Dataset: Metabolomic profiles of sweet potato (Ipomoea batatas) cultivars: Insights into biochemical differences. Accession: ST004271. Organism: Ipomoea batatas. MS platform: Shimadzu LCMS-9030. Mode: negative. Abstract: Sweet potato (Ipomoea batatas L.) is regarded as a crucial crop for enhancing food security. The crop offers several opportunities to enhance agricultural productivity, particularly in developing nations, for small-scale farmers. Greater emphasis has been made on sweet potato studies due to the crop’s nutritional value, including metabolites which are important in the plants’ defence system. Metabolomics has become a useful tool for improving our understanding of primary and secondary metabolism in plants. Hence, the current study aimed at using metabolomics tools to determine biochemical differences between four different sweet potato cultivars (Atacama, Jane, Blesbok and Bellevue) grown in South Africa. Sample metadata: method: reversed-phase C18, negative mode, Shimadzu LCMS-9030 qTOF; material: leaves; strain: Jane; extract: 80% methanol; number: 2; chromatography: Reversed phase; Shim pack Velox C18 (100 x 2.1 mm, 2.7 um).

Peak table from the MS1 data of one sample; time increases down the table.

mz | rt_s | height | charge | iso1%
697.367 | 378 | 3.1e3 | 1 | 38
547.269 | 378 | 1.4e3 | - | -
790.177 | 378 | 1.4e3 | - | -
351.218 | 378 | 1.3e3 | - | -
676.534 | 378 | 1.3e3 | - | -
545.298 | 379 | 1.2e3 | 1 | 33
721.254 | 379 | 1.2e3 | 1 | 58
515.263 | 379 | 8.9e2 | - | -
722.909 | 379 | 2.1e3 | - | -
721.769 | 379 | 1.5e3 | - | -
723.742 | 380 | 2.8e3 | - | -
721.742 | 380 | 1.7e3 | - | -
497.253 | 380 | 1.2e3 | - | -
675.215 | 380 | 1.2e3 | - | -
712.490 | 380 | 1.7e3 | - | -
793.470 | 380 | 1.5e3 | - | -
765.392 | 380 | 2.5e3 | - | -
723.479 | 380 | 2.3e3 | - | -
721.874 | 380 | 1.9e3 | - | -
676.552 | 380 | 1.2e3 | - | -
721.834 | 380 | 3.2e3 | 1 | 68
796.304 | 380 | 2.1e3 | - | -
724.543 | 380 | 1.3e3 | - | -
723.034 | 381 | 2.9e3 | - | -
716.342 | 381 | 1.7e3 | - | -
712.509 | 381 | 1.6e3 | - | -
724.105 | 381 | 1.4e3 | - | -
790.498 | 381 | 1.4e3 | - | -
808.513 | 381 | 1.1e3 | 1 | 52
724.651 | 381 | 9.3e2 | - | -
677.087 | 381 | 8.8e2 | - | -
722.092 | 381 | 3.0e3 | 2 | 142
724.490 | 381 | 2.0e3 | 1 | 43
726.375 | 381 | 1.3e3 | - | -
724.165 | 381 | 1.2e3 | 1 | 58
847.312 | 381 | 1.2e3 | - | -
725.537 | 381 | 1.1e3 | - | -
792.305 | 381 | 1.1e3 | - | -
788.354 | 381 | 9.9e2 | - | -
724.804 | 381 | 9.2e2 | - | -
773.292 | 381 | 9.0e2 | - | -
724.832 | 381 | 9.0e2 | 3 | 78
723.510 | 381 | 3.5e3 | - | -
722.623 | 381 | 3.3e3 | - | -
443.141 | 381 | 2.8e3 | 1 | 23
723.698 | 381 | 2.7e3 | - | -
722.780 | 381 | 2.6e3 | - | -
724.241 | 381 | 2.4e3 | - | -
794.430 | 381 | 1.3e3 | - | -
723.941 | 381 | 1.1e3 | - | -
676.257 | 381 | 9.6e2 | - | -
724.577 | 381 | 9.4e2 | 2 | 125
721.647 | 381 | 3.5e3 | - | -
721.933 | 381 | 3.4e3 | - | -
739.360 | 381 | 3.0e3 | 1 | 34
721.898 | 381 | 2.9e3 | - | -
724.326 | 381 | 2.7e3 | - | -
678.370 | 381 | 2.5e3 | - | -
723.871 | 381 | 1.8e3 | 1 | 53
774.284 | 381 | 1.5e3 | - | -
724.133 | 381 | 1.4e3 | - | -
811.324 | 381 | 1.4e3 | - | -
713.211 | 381 | 1.1e3 | - | -
724.612 | 381 | 1.1e3 | 3 | 89
809.430 | 381 | 1.0e3 | - | -
808.456 | 382 | 2.5e3 | - | -
722.875 | 382 | 2.3e3 | - | -
724.001 | 382 | 1.6e3 | - | -
861.285 | 382 | 1.2e3 | - | -
677.165 | 382 | 1.1e3 | - | -
725.456 | 382 | 9.7e2 | - | -
722.655 | 382 | 3.3e3 | - | -
722.748 | 382 | 3.0e3 | - | -
806.323 | 382 | 3.0e3 | - | -
723.656 | 382 | 2.5e3 | - | -
791.302 | 382 | 2.5e3 | - | -
858.345 | 382 | 1.7e3 | - | -
724.037 | 382 | 1.5e3 | 1 | 64
675.640 | 382 | 1.1e3 | - | -
809.261 | 382 | 1.1e3 | - | -
718.247 | 382 | 1.0e3 | - | -
724.455 | 382 | 9.9e2 | - | -
713.117 | 382 | 8.8e2 | 3 | 78
676.494 | 382 | 2.2e3 | 1 | 25
743.346 | 382 | 1.8e3 | - | -
723.794 | 382 | 1.8e3 | - | -
724.202 | 382 | 1.8e3 | - | -
724.270 | 382 | 1.7e3 | 2 | 46
724.737 | 382 | 9.9e2 | - | -
676.518 | 382 | 2.6e3 | - | -
809.012 | 382 | 9.6e2 | - | -
722.152 | 382 | 3.3e3 | - | -
722.934 | 382 | 1.8e3 | - | -
724.989 | 382 | 1.4e3 | - | -
712.476 | 383 | 2.2e3 | - | -
724.293 | 383 | 2.1e3 | - | -
808.492 | 383 | 1.6e3 | - | -
724.071 | 383 | 1.6e3 | - | -
716.344 | 383 | 1.4e3 | - | -
677.154 | 383 | 1.2e3 | - | -
767.258 | 383 | 9.0e2 | - | -
766.396 | 383 | 1.2e3 | - | -
713.526 | 383 | 9.8e2 | - | -
721.857 | 383 | 2.7e3 | - | -
676.534 | 383 | 1.6e3 | - | -
722.272 | 383 | 3.5e3 | - | -
445.260 | 383 | 2.0e3 | - | -
781.324 | 383 | 2.0e3 | - | -
675.219 | 383 | 1.8e3 | 3 | 92
397.042 | 383 | 1.4e3 | - | -
725.606 | 383 | 9.4e2 | - | -
576.258 | 384 | 2.9e3 | 1 | 43
722.241 | 384 | 2.9e3 | - | -
721.714 | 384 | 2.5e3 | - | -
477.286 | 384 | 1.6e3 | - | -
713.467 | 384 | 1.5e3 | - | -
675.492 | 384 | 1.5e3 | - | -
809.455 | 384 | 1.4e3 | - | -
725.203 | 384 | 8.8e2 | - | -
721.743 | 384 | 1.8e3 | - | -
809.175 | 384 | 9.8e2 | - | -
676.303 | 384 | 8.9e2 | - | -
724.541 | 384 | 1.4e3 | - | -
789.519 | 384 | 1.2e3 | - | -
676.251 | 384 | 1.0e3 | 3 | 96
808.511 | 384 | 1.0e3 | - | -
807.496 | 384 | 2.0e3 | - | -
711.480 | 384 | 1.9e3 | - | -
808.466 | 385 | 3.0e3 | - | -
712.491 | 385 | 1.6e3 | - | -
789.499 | 385 | 1.4e3 | - | -
395.244 | 385 | 9.0e2 | - | -
735.240 | 385 | 2.7e3 | 1 | 32
713.486 | 385 | 1.9e3 | - | -
783.230 | 385 | 2.1e3 | 1 | 62
596.279 | 385 | 1.2e3 | - | -
551.255 | 385 | 9.5e2 | - | -
845.274 | 385 | 9.0e2 | - | -
591.259 | 385 | 8.8e2 | - | -
723.542 | 385 | 1.6e3 | - | -
529.293 | 385 | 2.0e3 | - | -
701.284 | 385 | 8.9e2 | - | -
447.276 | 386 | 1.4e3 | - | -
722.014 | 386 | 1.7e3 | - | -
439.271 | 386 | 1.0e3 | - | -
723.317 | 386 | 1.5e3 | - | -
722.792 | 386 | 1.4e3 | - | -
941.519 | 387 | 2.1e3 | - | -
721.954 | 387 | 1.7e3 | 3 | 74
722.111 | 387 | 1.7e3 | - | -
721.636 | 387 | 1.3e3 | - | -
721.673 | 387 | 1.9e3 | - | -
391.260 | 387 | 1.2e3 | - | -
405.276 | 387 | 1.9e3 | - | -
627.213 | 387 | 1.6e3 | - | -
698.370 | 387 | 1.6e3 | - | -
483.297 | 387 | 9.6e2 | - | -
722.253 | 387 | 2.1e3 | - | -
721.998 | 387 | 1.5e3 | - | -
722.638 | 387 | 1.2e3 | - | -
942.522 | 387 | 1.1e3 | - | -
559.458 | 388 | 3.2e3 | - | -
301.166 | 388 | 2.4e3 | 1 | 27
559.919 | 388 | 1.4e3 | - | -
663.262 | 389 | 9.0e2 | - | -
685.290 | 389 | 8.8e2 | - | -
722.552 | 389 | 1.4e3 | - | -
561.069 | 389 | 2.7e3 | - | -
722.491 | 389 | 1.6e3 | - | -
563.255 | 389 | 2.3e3 | 1 | 37
722.708 | 389 | 1.1e3 | - | -
559.725 | 389 | 2.4e3 | - | -
779.466 | 389 | 2.0e3 | 1 | 65
561.518 | 389 | 1.4e3 | - | -
643.253 | 389 | 1.2e3 | - | -
647.263 | 389 | 1.1e3 | - | -
561.781 | 389 | 9.5e2 | - | -
563.529 | 389 | 9.0e2 | - | -
560.166 | 390 | 3.0e3 | - | -
560.977 | 390 | 2.8e3 | - | -
560.693 | 390 | 1.3e3 | 2 | 91
559.620 | 390 | 3.0e3 | 3 | 113
560.279 | 390 | 2.5e3 | - | -
561.107 | 390 | 2.3e3 | - | -
561.947 | 390 | 1.6e3 | - | -
559.812 | 390 | 3.1e3 | 3 | 70
559.693 | 390 | 2.7e3 | 3 | 152
560.893 | 390 | 2.5e3 | - | -
559.781 | 390 | 2.5e3 | 3 | 119
721.509 | 390 | 2.5e3 | - | -
561.172 | 390 | 1.9e3 | - | -
562.951 | 390 | 1.1e3 | - | -
560.870 | 390 | 2.8e3 | 1 | 48
559.663 | 390 | 2.5e3 | 3 | 105
560.642 | 390 | 2.5e3 | - | -
560.194 | 390 | 2.5e3 | - | -
561.976 | 390 | 1.8e3 | - | -
560.261 | 390 | 1.2e3 | - | -
560.400 | 390 | 9.1e2 | - | -
549.430 | 391 | 3.0e3 | - | -
